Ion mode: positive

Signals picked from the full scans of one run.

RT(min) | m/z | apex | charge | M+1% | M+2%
3.12 | 515.754 | 3.8e3 | - | - | -
3.12 | 324.189 | 3.7e3 | - | - | -
3.13 | 218.148 | 5.0e3 | - | - | -
3.13 | 282.903 | 3.3e3 | - | - | -
3.13 | 520.261 | 7.6e3 | 2 | 73 | -
3.14 | 158.961 | 5.8e3 | - | - | -
3.14 | 614.346 | 5.2e3 | 1 | 28 | -
3.14 | 151.034 | 5.2e3 | - | - | -
3.14 | 403.598 | 2.2e4 | 3 | 67 | -
3.14 | 604.891 | 2.0e4 | 2 | 71 | -
3.14 | 273.166 | 1.4e4 | 1 | 15 | -
3.14 | 545.258 | 1.0e4 | - | - | -
3.14 | 338.203 | 8.8e3 | - | - | -
3.14 | 713.419 | 8.7e3 | - | - | -
3.14 | 307.679 | 8.0e3 | 2 | 34 | -
3.14 | 416.246 | 5.4e3 | 3 | 64 | -
3.14 | 645.841 | 5.1e3 | 2 | 63 | -
3.14 | 357.215 | 4.8e3 | - | - | -
3.14 | 696.435 | 4.7e3 | - | - | -
3.14 | 595.430 | 4.5e3 | - | - | -
3.14 | 800.482 | 4.1e3 | 1 | 56 | -
3.14 | 499.250 | 4.0e3 | 2 | 79 | -
3.14 | 727.004 | 3.4e3 | - | - | -
3.14 | 298.220 | 3.3e3 | - | - | -
3.14 | 615.878 | 3.2e3 | 2 | 78 | -
3.15 | 513.533 | 1.7e4 | - | - | -
3.15 | 513.284 | 1.4e4 | 2 | 78 | -
3.15 | 255.942 | 1.2e4 | - | - | -
3.15 | 299.150 | 1.0e4 | 2 | 32 | -
3.15 | 684.034 | 9.6e3 | 3 | 110 | -
3.15 | 545.005 | 8.1e3 | 2 | 89 | -
3.15 | 217.107 | 7.5e3 | - | - | -
3.15 | 209.127 | 5.9e3 | - | - | -
3.15 | 726.669 | 5.4e3 | - | - | -
3.15 | 273.955 | 4.8e3 | - | - | -
3.15 | 514.033 | 4.7e3 | - | - | -
3.15 | 291.111 | 4.5e3 | - | - | -
3.15 | 607.920 | 3.9e3 | - | - | -
3.15 | 416.752 | 3.8e3 | - | - | -
3.15 | 509.030 | 3.8e3 | - | - | -
3.15 | 260.185 | 1.3e4 | 1 | 15 | -
3.15 | 368.215 | 6.7e3 | 1 | 22 | -
3.15 | 173.080 | 4.1e3 | - | - | -
3.15 | 301.068 | 3.2e3 | - | - | -
3.16 | 272.933 | 7.5e3 | - | - | -
3.16 | 460.253 | 7.2e3 | - | - | -
3.16 | 383.167 | 5.1e3 | - | - | -
3.16 | 220.096 | 1.3e4 | - | - | -
3.16 | 394.195 | 5.1e3 | 1 | 24 | -
3.17 | 184.002 | 1.5e4 | - | - | -
3.17 | 100.111 | 3.3e3 | - | - | -
3.18 | 241.105 | 1.6e4 | - | - | -
3.18 | 673.347 | 4.8e3 | 2 | 47 | -
3.19 | 484.495 | 7.3e3 | - | - | -
3.19 | 521.805 | 7.2e3 | 2 | 60 | -
3.19 | 484.245 | 6.3e3 | 2 | 72 | -
3.19 | 645.325 | 5.2e3 | 1 | 34 | -
3.19 | 645.650 | 4.8e3 | - | - | -
3.19 | 322.057 | 4.8e3 | - | - | -
3.19 | 496.278 | 4.2e3 | 2 | 53 | -
3.19 | 331.189 | 3.5e3 | - | - | -
3.19 | 459.982 | 3.4e3 | - | - | -
3.19 | 147.536 | 2.0e4 | - | - | -
3.19 | 260.090 | 1.6e4 | - | - | -
3.19 | 159.044 | 1.6e4 | - | - | -
3.19 | 138.531 | 1.5e4 | - | - | -
3.19 | 317.081 | 1.4e4 | - | - | -
3.19 | 600.323 | 1.2e4 | 3 | 85 | -
3.19 | 335.090 | 8.3e3 | - | - | -
3.19 | 652.331 | 8.2e3 | 3 | 91 | -
3.19 | 103.054 | 4.9e3 | - | - | -
3.19 | 166.086 | 4.6e3 | - | - | -
3.19 | 406.013 | 4.2e3 | - | - | -
3.19 | 204.034 | 3.7e3 | - | - | -
3.19 | 294.063 | 3.6e3 | - | - | -
3.19 | 176.037 | 3.2e3 | - | - | -
3.20 | 229.139 | 2.1e4 | - | - | -
3.20 | 581.324 | 4.0e3 | 2 | 67 | -
3.20 | 441.306 | 5.8e3 | 1 | 25 | -
3.21 | 546.685 | 3.2e3 | - | - | -
3.21 | 682.852 | 7.2e3 | 2 | 41 | -
3.21 | 639.798 | 5.2e3 | - | - | -
3.21 | 682.606 | 4.4e3 | 2 | 103 | -
3.21 | 271.114 | 4.2e3 | - | - | -
3.21 | 546.485 | 3.7e3 | - | - | -
3.21 | 206.079 | 3.2e3 | - | - | -
3.21 | 255.013 | 3.2e3 | - | - | -
3.22 | 431.245 | 8.9e3 | 1 | 22 | -
3.22 | 188.069 | 7.1e3 | - | - | -
3.22 | 652.995 | 5.6e3 | 3 | 65 | -
3.22 | 789.475 | 4.9e3 | 1 | 43 | -
3.22 | 414.212 | 3.5e3 | - | - | -
3.22 | 846.473 | 3.4e3 | 1 | 58 | -
3.23 | 549.628 | 8.3e3 | 3 | 89 | -
3.23 | 272.936 | 8.0e3 | - | - | -
3.23 | 218.977 | 4.1e3 | - | - | -
3.23 | 282.907 | 3.2e3 | - | - | -
3.24 | 466.267 | 1.2e4 | 2 | 49 | -
3.24 | 126.990 | 5.0e3 | - | - | -
3.24 | 394.195 | 3.6e3 | - | - | -
3.24 | 376.222 | 3.4e3 | - | - | -
3.25 | 255.945 | 1.2e4 | - | - | -
3.25 | 652.336 | 3.4e3 | 3 | 105 | -
3.26 | 259.199 | 2.0e4 | 1 | 16 | -
3.26 | 218.974 | 4.4e3 | - | - | -
3.26 | 176.553 | 4.3e3 | - | - | -
3.27 | 203.064 | 1.1e4 | 1 | 14 | -
3.27 | 483.939 | 3.7e3 | - | - | -
3.27 | 676.346 | 5.1e3 | 1 | 44 | -
3.28 | 553.529 | 4.5e3 | 2 | 78 | -
3.28 | 666.631 | 4.5e3 | - | - | -
3.28 | 452.605 | 4.1e3 | 3 | 67 | -
3.28 | 256.168 | 9.5e3 | - | - | -
3.28 | 553.784 | 4.9e3 | 2 | 34 | -
3.28 | 199.187 | 4.9e3 | - | - | -
3.28 | 149.043 | 3.3e3 | - | - | -
3.29 | 272.933 | 8.3e3 | - | - | -
3.30 | 315.076 | 3.7e3 | - | - | -
3.30 | 299.108 | 1.8e4 | - | - | -
3.30 | 471.944 | 9.7e3 | 3 | 82 | -
3.30 | 472.276 | 7.1e3 | 3 | 45 | -
3.30 | 603.655 | 6.1e3 | 3 | 76 | -
3.30 | 653.337 | 4.8e3 | - | - | -
3.30 | 653.132 | 4.1e3 | - | - | -
3.30 | 370.174 | 3.9e3 | - | - | -
3.30 | 652.930 | 3.7e3 | - | - | -
3.30 | 653.532 | 3.3e3 | - | - | -
3.31 | 748.878 | 1.9e4 | 2 | 83 | -
3.31 | 512.236 | 7.2e3 | 3 | 73 | -
3.31 | 749.877 | 6.0e3 | - | - | -
3.31 | 289.153 | 5.6e3 | - | - | -
3.31 | 861.015 | 5.1e3 | 2 | 92 | -
3.31 | 574.349 | 5.1e3 | 3 | 108 | -
3.31 | 273.951 | 5.0e3 | - | - | -
3.31 | 653.330 | 4.5e3 | - | - | -
3.31 | 894.000 | 4.0e3 | 2 | 107 | -
3.31 | 406.652 | 3.8e3 | - | - | -
3.31 | 384.427 | 3.5e3 | - | - | -
3.31 | 586.998 | 3.4e3 | 3 | 111 | -
3.32 | 602.853 | 5.7e3 | 2 | 68 | -
3.32 | 744.874 | 4.7e3 | - | - | -
3.32 | 819.250 | 4.4e3 | - | - | -
3.32 | 576.323 | 3.9e3 | - | - | -
3.32 | 909.941 | 3.8e3 | - | - | -
3.32 | 285.131 | 6.7e3 | - | - | -
3.32 | 744.685 | 6.0e3 | - | - | -
3.32 | 508.301 | 5.8e3 | - | - | -
3.32 | 819.054 | 5.2e3 | - | - | -
3.32 | 575.998 | 4.5e3 | - | - | -
3.32 | 743.395 | 3.4e3 | - | - | -
3.33 | 255.945 | 1.3e4 | - | - | -
3.33 | 726.860 | 8.0e3 | 2 | 76 | -
3.33 | 264.075 | 6.9e3 | - | - | -
3.33 | 145.015 | 4.4e3 | - | - | -
3.33 | 231.107 | 4.3e3 | - | - | -
3.33 | 713.453 | 3.9e3 | 1 | 45 | -
3.33 | 101.043 | 3.2e3 | - | - | -
3.34 | 378.240 | 7.5e3 | 1 | 24 | -
3.34 | 411.864 | 6.9e3 | 3 | 66 | -
3.34 | 237.002 | 5.1e3 | - | - | -
3.34 | 896.538 | 4.3e3 | 2 | 103 | -
3.34 | 909.830 | 3.2e3 | - | - | -
3.34 | 146.060 | 7.8e3 | - | - | -
3.34 | 627.334 | 4.7e3 | - | - | -
3.34 | 929.512 | 3.3e3 | 2 | 98 | -
3.34 | 610.673 | 3.1e3 | 3 | 96 | -
3.35 | 240.150 | 2.2e4 | - | - | -
3.35 | 588.299 | 1.1e4 | 3 | 88 | -
3.35 | 603.282 | 7.2e3 | - | - | -
3.35 | 169.045 | 3.8e3 | - | - | -
3.35 | 536.281 | 1.5e4 | 2 | 57 | -
3.35 | 534.788 | 8.4e3 | - | - | -
3.35 | 534.543 | 7.0e3 | 2 | 89 | -
3.35 | 231.907 | 6.4e3 | - | - | -
3.35 | 712.374 | 4.6e3 | - | - | -
3.36 | 236.999 | 5.3e3 | - | - | -
3.36 | 712.718 | 4.6e3 | 3 | 73 | -
3.36 | 657.626 | 3.7e3 | 2 | 114 | -
3.36 | 352.222 | 5.8e3 | - | - | -
3.36 | 657.885 | 5.5e3 | - | - | -
3.36 | 630.592 | 5.0e3 | - | - | -
3.37 | 255.942 | 1.2e4 | - | - | -
3.37 | 942.388 | 6.2e3 | 2 | 91 | -
3.37 | 422.185 | 4.8e3 | 3 | 59 | -
3.37 | 273.951 | 4.4e3 | - | - | -
3.37 | 630.343 | 4.3e3 | - | - | -
3.37 | 594.549 | 4.1e3 | 2 | 49 | -
3.37 | 338.205 | 3.6e3 | - | - | -
3.37 | 594.801 | 3.3e3 | - | - | -
3.37 | 613.803 | 3.2e3 | 2 | 87 | -
3.37 | 641.248 | 4.8e3 | - | - | -
3.37 | 257.135 | 4.4e3 | - | - | -
3.37 | 632.773 | 3.2e3 | - | - | -
3.38 | 575.116 | 7.4e3 | - | - | -
3.38 | 639.346 | 5.2e3 | 2 | 66 | -
3.38 | 341.132 | 3.3e3 | - | - | -
3.38 | 708.906 | 1.7e4 | 2 | 135 | -
3.38 | 732.405 | 1.2e4 | - | - | -
3.38 | 745.889 | 1.1e4 | - | - | -
3.38 | 718.643 | 8.7e3 | 2 | 49 | -
